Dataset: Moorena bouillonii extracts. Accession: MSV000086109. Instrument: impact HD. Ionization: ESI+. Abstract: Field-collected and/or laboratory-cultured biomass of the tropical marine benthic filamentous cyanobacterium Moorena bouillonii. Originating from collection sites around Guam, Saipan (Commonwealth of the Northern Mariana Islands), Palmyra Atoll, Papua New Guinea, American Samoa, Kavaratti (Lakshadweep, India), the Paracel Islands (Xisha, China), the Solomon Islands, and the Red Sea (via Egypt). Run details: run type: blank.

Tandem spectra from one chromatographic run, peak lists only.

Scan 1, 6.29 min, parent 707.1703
strong (>30%): 707.1694
medium (5-30%): 704.6382 355.0594 357.0618 356.0623 361.0189 300.0499 284.9963
weak (<5%): 585.5621 225.0447 431.0819 299.0533 705.6295 301.0467 223.0472 703.6494 358.0593 359.0251 373.0949 360.0209 286.9963 586.5695

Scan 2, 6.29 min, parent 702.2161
strong (>30%): 355.0620 299.0513 359.0207 223.0479 699.6849 700.6973
medium (5-30%): 698.6802 356.0615 429.0844 284.9987 225.0278 371.0928 360.0206 357.0601 297.0714 224.0484 372.0911 281.0401 430.0851 613.5936 341.0088 167.0358

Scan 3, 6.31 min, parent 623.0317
strong (>30%): 623.0316 540.0041 477.9859
medium (5-30%): 558.0150 393.9633 475.9900 455.9828 413.9712 541.0066 415.9670 331.9446 351.9515 289.9314 457.9789
weak (<5%): 395.9609 269.9240 353.9468 373.9572 478.9839 290.9167 287.9355

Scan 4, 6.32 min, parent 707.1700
strong (>30%): 707.1705
medium (5-30%): 704.6377 357.0587 705.6437 356.0632 299.0500 361.0222 284.9951 301.0497 703.6731 223.0491
weak (<5%): 585.5605 360.0214 358.0603 373.0906 355.0605 105.0420 359.0197 705.5806 225.0443 227.0226 283.0389

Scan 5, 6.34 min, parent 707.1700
strong (>30%): 707.1733 704.6353
medium (5-30%): 705.6367 357.0587 585.5623 703.6554 299.0548 356.0643 223.0481 429.0856 355.0659 286.9945
weak (<5%): 300.0530 586.5710 704.5447 137.0367 327.1734 705.3758

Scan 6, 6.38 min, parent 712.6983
strong (>30%): 712.6983
medium (5-30%): 710.6709 627.6060 709.6643
weak (<5%): 709.1750 710.5843 313.2651 224.1494 628.6104 710.1655 626.6034 575.4976 237.0896 235.1182 329.1514 710.5200 295.1375 625.6096 181.0621

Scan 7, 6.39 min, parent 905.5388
strong (>30%): 627.2368 905.5395 567.2167 628.2371 629.2349 626.2258
medium (5-30%): 569.2147 568.2180 630.2405 570.2169
weak (<5%): 625.2611 355.0614 429.0827 902.7524 902.5707 493.1776 591.2565 903.7642 631.2310 299.0491 903.6104 359.0146

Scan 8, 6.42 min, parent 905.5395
strong (>30%): 627.2363 905.5388 567.2143 628.2380 629.2367 626.2298
medium (5-30%): 568.2216 569.2145 630.2364 570.2123 429.0856
weak (<5%): 631.2460 625.2597 902.8065 355.0644 571.2241 239.0817 595.2188 623.2553 902.7723 224.1503 591.2610

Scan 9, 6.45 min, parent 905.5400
strong (>30%): 627.2369 905.5391 567.2132 628.2358 629.2372
medium (5-30%): 626.2290 568.2171 569.2130 630.2378 570.2151
weak (<5%): 591.2614 355.0584 631.2306 903.5672 429.0814 903.6457 592.2531 595.2099 625.2393 607.2510 239.0784 359.0145

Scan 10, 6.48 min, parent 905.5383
strong (>30%): 627.2366 905.5388 567.2162 628.2397 629.2371
medium (5-30%): 626.2288 568.2160 569.2137 630.2354 570.2213
weak (<5%): 355.0621 591.2614 239.0821 625.2641 903.5637 240.0821 429.0839 223.0746 493.1895 844.7839 342.7663 167.0303

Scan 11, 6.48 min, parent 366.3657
strong (>30%): 284.2834
medium (5-30%): 366.3631 285.2863
weak (<5%): 184.8695 277.1269 95.0552

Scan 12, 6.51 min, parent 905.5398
strong (>30%): 627.2351 905.5391 567.2158 628.2377 629.2355 626.2293
medium (5-30%): 568.2172 569.2130 630.2366 570.2116
weak (<5%): 595.2168 355.0602 359.0211 531.2346 571.2109 631.2450 625.2809 902.7950 596.2141 239.0770 626.1525 608.2546

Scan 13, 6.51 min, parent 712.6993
strong (>30%): 712.6993
medium (5-30%): 627.6102 710.6818 628.6090
weak (<5%): 575.5137 311.2845 709.6868 625.5921 576.5048 709.6123 710.5706 629.5731 123.0146 710.1573 629.6152 211.0753 341.1642 585.5562

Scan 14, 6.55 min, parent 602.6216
strong (>30%): 602.6213 515.5146 600.5999
medium (5-30%): 599.6245 95.0561 600.5614 293.2718 305.2764 317.3111 97.0712 320.2883 497.5069 137.1084 516.5128 109.0731 318.3101 246.9937 105.0416 404.3929 322.2978 599.5150 498.5088

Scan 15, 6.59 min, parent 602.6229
strong (>30%): 602.6207 600.5944 515.5151 600.5515 317.3111 320.2821
medium (5-30%): 305.2743 293.2743 599.6353 497.5045 135.0918 599.5168 516.5154 105.0456 123.0895 361.3345 97.0728 543.4236 123.0154 122.0727 246.9973 300.2810

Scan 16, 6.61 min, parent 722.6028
strong (>30%): 722.6018
medium (5-30%): 105.0422 720.6614 719.6575 104.0339 599.5713 600.5217
weak (<5%): 720.5765 601.5247 719.5859 602.5319 685.4464 135.0530 145.0787 260.0979 719.5431 181.0613 321.2352 603.5273 718.6474 311.1405 311.2934

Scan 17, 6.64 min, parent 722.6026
strong (>30%): 722.6023
medium (5-30%): 719.6562 720.6630 105.0418 600.5305 599.5779
weak (<5%): 104.0327 685.4338 719.7183 720.5918 600.5835 601.5298 259.0943 719.5920 720.5087 719.5199 109.0757 111.0940 106.0473 310.3329 623.4902 416.3564

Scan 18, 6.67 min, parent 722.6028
strong (>30%): 722.6011
medium (5-30%): 720.6646 719.6639 105.0417 104.0343 600.5272
weak (<5%): 599.5745 720.5802 600.5850 685.4418 718.6516 602.5271 601.5303 719.5052 719.5522 123.0207 155.0261 259.0995 608.4131 103.0258 166.9326 342.7571

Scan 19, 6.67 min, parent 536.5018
strong (>30%): 262.2389 264.2537
medium (5-30%): 263.2430 280.2521 94.0352 282.2646 518.4901 265.2555 96.0529
weak (<5%): 281.2569 119.0587 534.4977 311.2812 534.2561 95.0413 137.1056 533.2418 260.2234 250.2363 533.4265 95.0562 121.0740

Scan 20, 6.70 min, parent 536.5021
strong (>30%): 262.2393 264.2554 263.2422
medium (5-30%): 280.2507 94.0356 265.2608 282.2678 119.0595
weak (<5%): 96.0506 534.2600 256.2518 133.0763 93.0407 311.2823 533.4294 534.5071 123.0169 135.0916 184.8669 81.0390 371.1651 518.4897

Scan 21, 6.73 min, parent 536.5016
strong (>30%): 262.2395 264.2546
medium (5-30%): 263.2425 280.2521 282.2667 94.0357 81.0391 518.4937 281.2513
weak (<5%): 245.2102 520.5023 311.2838 119.0598 533.2574 95.0562 534.4976 284.2840 105.0404 265.2640 256.2491 355.0595 123.0533

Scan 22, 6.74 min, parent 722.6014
strong (>30%): 722.6019
medium (5-30%): 720.6615 105.0420 719.6542 104.0342 599.5779 600.5243
weak (<5%): 720.5987 601.5286 685.4316 134.0697 602.5242 193.0680 600.5715 663.4492 95.0562 601.5777 311.2890 97.0720 106.0470 719.5709 245.0803

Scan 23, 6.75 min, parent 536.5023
strong (>30%): 262.2401 264.2546
medium (5-30%): 280.2520 263.2415 94.0351 282.2678 265.2602
weak (<5%): 119.0600 534.4992 181.0613 133.0771 518.4907 256.2520 96.0508 122.0754 281.2619 149.1085 251.1071 533.2537 107.0566 91.0236 161.1078

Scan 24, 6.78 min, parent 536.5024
strong (>30%): 262.2395 264.2549
medium (5-30%): 263.2435 280.2491 94.0352 265.2579 518.4944 282.2676 123.0158
weak (<5%): 96.0530 311.2868 133.0770 80.0188 184.8675 108.0518 281.2560 355.0612 93.0391 256.2512 95.0414 135.0932 79.0216

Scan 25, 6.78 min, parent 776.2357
strong (>30%): 355.0611 299.0504 356.0601 371.0945 774.7142
medium (5-30%): 223.0485 359.0216 357.0593 429.0836 284.9986 360.0220 225.0261 373.0911 300.0544 372.0949 430.0835 281.0377 301.0497 361.0216 297.0681 167.0322 341.0072

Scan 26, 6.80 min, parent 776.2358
strong (>30%): 355.0607 299.0516 359.0198 356.0636 774.7131 371.0937 223.0471
medium (5-30%): 429.0839 357.0605 284.9983 300.0491 360.0205 372.0979 341.0083 167.0342 373.0785 281.0385 361.0193 225.0250 445.1169 431.0808 430.0876

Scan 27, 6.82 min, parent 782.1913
strong (>30%): 782.1905
medium (5-30%): 356.0619 357.0589 355.0582 301.0483 299.0487
weak (<5%): 360.0134 358.0589 284.9942 373.1003 429.0897 361.0181 372.0915 778.6982 780.5419 359.0171 223.0485 359.0548 779.6923 285.9958 303.0472 779.7306

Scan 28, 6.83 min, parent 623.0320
strong (>30%): 623.0319 540.0040 477.9861
medium (5-30%): 558.0156 393.9643 475.9911 455.9830 413.9719 415.9664 541.0070 331.9450 351.9527 457.9788 289.9320
weak (<5%): 353.9481 395.9609 478.9864 373.9567 290.9167

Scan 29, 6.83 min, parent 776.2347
strong (>30%): 355.0607 299.0508 359.0181 774.7156 223.0481 371.0947
medium (5-30%): 356.0617 429.0842 284.9977 357.0604 300.0513 360.0191 372.0914 167.0350 149.0223 281.0385 361.0205 341.0083 373.0868 224.0498 303.0108 285.9970

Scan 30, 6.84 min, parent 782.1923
strong (>30%): 782.1921
medium (5-30%): 360.0180 779.6526 779.7485 779.7081 432.0784 778.7032 300.0544 357.0619 267.1070 373.0956 299.0468 780.5438
